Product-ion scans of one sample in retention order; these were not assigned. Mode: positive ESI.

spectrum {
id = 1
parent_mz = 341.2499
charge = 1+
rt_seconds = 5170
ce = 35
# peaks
142.860   3; 149.062   2; 247.217   4; 293.898   3; 307.053   5; 325.335   100
}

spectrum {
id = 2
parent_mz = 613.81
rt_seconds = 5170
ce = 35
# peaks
273.126   13; 274.184   10; 323.185   18; 325.268   11; 379.242   12; 385.406   17;
402.067   25; 427.238   21; 470.186   13; 487.447   11; 491.413   28; 495.595   43;
497.944   17; 520.859   7; 521.574   34; 542.392   8; 557.256   17; 595.202   60;
596.485   100; 598.111   33; 602.830   41
}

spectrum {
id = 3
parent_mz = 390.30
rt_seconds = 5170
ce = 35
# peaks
276.346   2; 322.959   2; 341.344   100; 355.252   5; 358.959   4; 372.414   5;
373.189   5
}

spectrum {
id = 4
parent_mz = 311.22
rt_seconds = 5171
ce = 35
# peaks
163.080   2; 172.871   2; 185.133   2; 195.070   2; 211.239   3; 213.188   4;
251.279   5; 253.134   11; 265.300   3; 275.182   17; 293.124   100
}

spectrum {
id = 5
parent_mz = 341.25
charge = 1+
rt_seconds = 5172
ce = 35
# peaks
247.250   4; 294.271   5; 301.337   4; 307.196   8; 325.386   100
}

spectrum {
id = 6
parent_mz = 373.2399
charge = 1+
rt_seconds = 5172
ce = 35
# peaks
154.973   5; 173.108   4; 191.055   5; 217.231   5; 242.111   4; 259.255   8;
261.053   6; 265.191   16; 269.149   4; 279.052   14; 281.199   29; 302.939   6;
311.375   8; 317.395   3; 326.936   4; 332.307   9; 337.258   16; 338.223   4;
339.371   7; 341.264   3; 342.109   3; 355.277   100
}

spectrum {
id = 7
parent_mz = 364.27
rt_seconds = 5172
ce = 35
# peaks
145.054   15; 154.927   18; 185.103   17; 201.155   13; 203.085   52; 223.270   15;
239.012   16; 251.158   18; 269.052   13; 276.122   12; 279.300   11; 283.172   52;
292.328   25; 296.235   12; 305.220   62; 328.014   40; 329.073   49; 336.947   14;
344.057   16; 346.393   100; 347.193   45; 348.394   14
}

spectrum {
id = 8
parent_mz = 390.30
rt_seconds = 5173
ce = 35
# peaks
323.269   3; 341.265   100; 349.137   3; 355.359   12; 359.198   3; 372.432   2
}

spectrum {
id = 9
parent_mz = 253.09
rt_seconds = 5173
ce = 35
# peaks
111.051   6; 135.001   3; 136.904   4; 149.144   3; 150.961   46; 152.998   4;
154.961   3; 162.799   5; 164.986   3; 172.911   3; 177.031   2; 179.120   4;
193.068   5; 195.230   8; 197.007   3; 199.080   5; 206.977   15; 211.106   21;
216.124   6; 217.198   25; 223.128   5; 235.145   100
}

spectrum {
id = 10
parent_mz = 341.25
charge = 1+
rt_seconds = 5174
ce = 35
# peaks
120.975   3; 245.189   5; 299.089   2; 305.318   4; 323.259   100
}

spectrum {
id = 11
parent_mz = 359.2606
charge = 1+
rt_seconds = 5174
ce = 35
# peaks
173.179   2; 247.269   5; 251.317   22; 310.326   3; 323.384   3; 328.294   3;
341.293   100; 344.244   5
}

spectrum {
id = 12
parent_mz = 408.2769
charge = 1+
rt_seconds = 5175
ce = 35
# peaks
147.062   10; 209.121   12; 211.158   9; 247.106   11; 257.282   11; 265.150   30;
271.192   10; 287.241   14; 317.957   9; 318.803   44; 323.400   23; 327.253   13;
337.079   10; 341.290   83; 344.412   9; 359.089   11; 363.678   14; 373.111   16;
377.142   16; 381.216   10; 389.978   100; 390.753   93
}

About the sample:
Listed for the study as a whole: food metagenome, blank sample
Mass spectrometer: LTQ-FT (Thermo Fisher Scientific)
Sample: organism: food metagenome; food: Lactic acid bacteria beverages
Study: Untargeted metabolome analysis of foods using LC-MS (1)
